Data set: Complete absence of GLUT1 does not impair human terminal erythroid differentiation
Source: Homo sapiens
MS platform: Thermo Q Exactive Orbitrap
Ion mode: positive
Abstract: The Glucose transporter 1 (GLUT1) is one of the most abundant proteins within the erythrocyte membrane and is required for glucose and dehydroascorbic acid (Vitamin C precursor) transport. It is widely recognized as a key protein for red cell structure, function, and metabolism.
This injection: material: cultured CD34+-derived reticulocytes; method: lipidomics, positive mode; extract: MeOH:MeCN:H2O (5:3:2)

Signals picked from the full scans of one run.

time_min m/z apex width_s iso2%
1.99 312.3620 4.8e5 5 -
1.99 566.3807 2.5e5 5 -
2.01 524.3704 6.8e7 5 5
2.01 546.3522 2.4e6 5 -
2.01 582.4233 1.4e6 5 -
2.01 430.3886 1.3e6 5 -
2.01 452.3940 1.3e6 5 -
2.01 562.3265 9.0e5 5 -
2.01 400.3779 7.7e5 4 -
2.01 500.3942 7.1e5 9 -
2.01 259.1688 4.1e5 5 -
2.01 359.3414 3.3e5 5 -
2.01 596.3963 3.0e5 4 -
2.01 656.4227 2.6e5 4 -
2.01 850.5786 2.5e5 8 -
2.03 808.5680 4.2e6 5 14
2.03 580.3602 1.9e6 4 -
2.03 256.2631 1.6e6 9 -
2.03 456.3678 5.0e5 9 -
2.03 497.3948 3.1e5 8 -
2.03 566.3444 2.8e5 4 -
2.03 830.5508 2.8e5 6 -
2.05 674.4616 1.9e7 5 -
2.05 715.4878 8.0e6 5 -
2.05 482.3237 3.7e6 5 -
2.05 408.3679 1.0e6 5 -
2.05 267.1223 9.4e5 5 -
2.05 391.3412 8.6e5 5 -
2.05 664.4540 5.1e5 6 -
2.07 412.3893 1.3e6 6 4
2.07 354.3362 5.6e5 6 -
2.07 336.3257 4.3e5 6 -
2.07 388.3935 3.8e5 5 -
2.07 806.5524 3.0e5 8 -
2.09 678.4700 8.5e5 8 9
2.09 554.1759 6.5e5 4 -
2.09 371.1011 6.4e5 4 -
2.09 834.5842 4.5e5 10 -
2.12 358.3678 2.8e6 5 -
2.12 510.3921 1.2e6 4 -
2.12 788.5426 6.9e5 9 -
2.12 374.3628 5.5e5 4 -
2.12 508.3763 3.0e5 5 -
2.12 792.5726 2.9e5 5 -
2.12 822.5845 2.5e5 5 -
2.14 538.3868 3.7e5 8 -
2.14 564.3662 3.1e5 5 -
2.16 466.3292 4.9e6 4 -
2.16 529.4728 9.9e5 4 -
2.18 692.4857 2.5e5 7 -
2.20 878.6106 4.6e5 8 16
2.20 832.5683 2.4e5 18 -
2.23 836.6003 3.9e6 4 15
2.23 594.4129 7.2e5 5 -
2.23 778.5610 5.1e5 4 -
2.25 578.3818 6.9e5 4 -
2.25 858.5836 4.2e5 8 -
2.25 552.4023 2.7e5 4 -
2.25 760.5481 2.7e5 8 15
2.25 363.2528 2.4e5 8 -
2.27 444.3794 3.8e6 4 -
2.27 228.1957 1.4e6 4 -
2.27 244.1906 4.8e5 4 -
2.29 790.5581 3.4e6 7 14
2.29 608.4283 2.4e5 5 -
2.31 284.2946 1.7e6 5 -
2.31 628.1943 9.0e5 4 38
2.31 669.2206 8.1e5 4 -
2.33 658.4095 3.0e6 5 -
2.36 401.3410 1.8e7 5 -
2.36 367.3357 4.1e6 5 -
2.36 385.3462 9.2e5 5 -
2.36 788.5425 9.2e5 7 -
2.36 310.3101 7.9e5 5 -
2.36 459.3941 4.5e5 6 -
2.36 804.5739 4.4e5 10 20
2.36 519.3432 2.6e5 5 -
2.38 622.4437 1.1e6 5 -
2.42 336.3257 6.6e5 5 -
2.42 492.4044 5.6e5 5 -
2.42 860.5994 4.1e5 16 -
2.42 814.5575 3.0e5 10 -
2.42 415.3565 2.4e5 5 -
2.44 391.2836 4.9e7 5 4
2.44 449.3368 1.1e7 5 4
2.44 413.2656 5.2e6 5 3
2.44 279.1587 4.8e6 5 -
2.44 191.0700 4.6e6 5 -
2.44 209.0806 4.5e6 5 -
2.44 429.2397 2.6e6 5 6
2.44 167.0337 2.4e6 5 -
2.44 478.3886 2.2e6 5 -
2.44 150.0265 9.8e5 5 -
2.44 436.3416 8.3e5 5 -
2.44 251.1275 5.9e5 6 -
2.44 403.3571 4.5e5 5 -
2.44 810.5272 4.2e5 9 -
2.44 261.1482 4.2e5 4 -
2.44 802.5573 2.9e5 9 -
2.44 190.0496 2.5e5 4 -
2.44 464.3721 2.5e5 4 -
2.44 521.4309 2.4e5 5 -
2.46 818.5888 1.1e7 5 14
2.46 383.3304 3.9e6 5 -
2.46 756.5524 8.4e5 9 -
2.46 840.5717 6.0e5 6 -
2.46 571.4350 5.3e5 4 -
2.46 770.5317 3.5e5 6 -
2.46 606.4485 3.2e5 4 -
2.46 876.6418 3.2e5 5 -
2.46 758.5313 3.0e5 9 -
2.48 371.3152 2.9e6 5 -
2.48 636.4590 1.3e6 5 -
2.48 702.2125 7.4e5 4 -
2.48 368.4248 4.5e5 6 -
2.48 1007.6544 4.0e5 5 21
2.48 744.5518 3.4e5 6 16
2.48 429.3686 2.8e5 5 -
2.48 388.3417 2.6e5 5 -
2.51 816.5733 1.9e6 8 -
2.51 991.6602 8.2e5 5 -
2.51 950.6337 7.5e5 5 -
2.51 796.5464 4.4e5 9 -
2.51 742.5368 3.8e5 8 -
2.53 774.5625 5.0e6 8 -
2.53 405.2995 5.1e5 6 -
2.55 772.5473 4.7e6 9 -
2.55 844.6043 3.5e5 10 30
2.57 338.3411 3.8e7 5 -
2.57 650.4744 4.2e6 5 -
2.57 321.3148 1.2e6 4 -
2.57 396.3943 7.6e5 5 -
2.57 673.5268 6.2e5 4 -
2.57 758.5673 4.3e5 8 -
2.57 788.5777 4.0e5 9 25
2.59 832.5105 1.8e6 4 -
2.59 1006.6594 7.4e5 4 -
2.59 1047.6859 4.4e5 4 -
2.59 293.1743 2.9e5 9 -
2.59 786.5622 2.8e5 9 -
2.61 419.3149 1.2e7 6 5
2.61 477.3682 4.2e6 8 5
2.61 132.1382 2.7e6 73 -
2.61 798.5625 1.1e6 10 -
2.61 441.2969 9.0e5 6 -
2.61 153.1385 9.0e5 83 -
2.61 661.5268 5.3e5 5 -
2.61 506.4200 5.0e5 8 -
2.61 275.1637 4.2e5 6 -
2.61 457.2709 3.6e5 6 13
2.61 808.5114 3.0e5 6 -
2.64 520.4356 4.7e5 5 -
2.64 784.5837 3.7e5 10 22
2.64 858.5262 3.3e5 5 -
2.64 719.5686 2.8e5 5 -
2.64 824.5774 2.6e5 10 -
2.66 934.6383 1.3e7 5 -
2.66 975.6646 7.9e6 5 -
2.66 802.5935 2.7e6 8 27
2.66 834.5260 7.2e5 6 -
2.66 599.5024 2.9e5 6 -
2.66 687.5423 2.5e5 5 -
2.68 433.3306 7.8e5 6 -
2.68 491.3838 4.1e5 6 -
2.70 675.5423 2.2e7 5 -
2.70 810.5262 4.0e6 5 -
2.70 800.5780 2.1e6 8 -
2.70 860.5415 1.3e6 5 -
2.70 625.5179 3.5e5 5 -
2.72 842.5773 1.2e6 4 -
2.72 801.5502 8.5e5 6 -
2.72 219.1741 2.5e5 6 -
2.74 701.5579 1.3e7 5 -
2.74 798.5262 4.7e5 5 -
2.74 723.4857 2.9e5 4 -
2.76 429.3721 3.8e6 5 -
2.76 862.5574 3.5e6 4 -
2.76 778.5365 1.6e6 5 -
2.76 383.3302 8.6e5 5 -
2.76 366.3725 4.2e5 9 -
2.76 728.5215 2.5e5 5 -
2.79 689.5578 1.1e7 5 10
2.79 754.5364 5.0e6 5 -
2.79 627.5334 3.0e6 4 -
2.79 1031.6903 2.3e6 4 -
2.79 836.5419 2.2e6 6 -
2.79 1283.8269 8.3e5 4 -
2.79 1267.8319 6.9e5 4 36
2.79 887.5618 6.9e5 5 -
2.79 727.5733 6.5e5 4 -
2.79 577.5180 2.9e5 8 -
2.79 519.3425 2.8e5 17 -
2.79 721.5837 2.6e5 5 -
2.81 812.5419 3.7e7 5 14
2.81 834.5237 1.4e6 5 -
2.81 854.5675 9.3e5 5 -
2.81 505.3992 7.9e5 6 -
2.81 888.5706 7.1e5 5 -
2.81 736.4897 6.6e5 5 -
2.81 447.3461 6.2e5 8 -
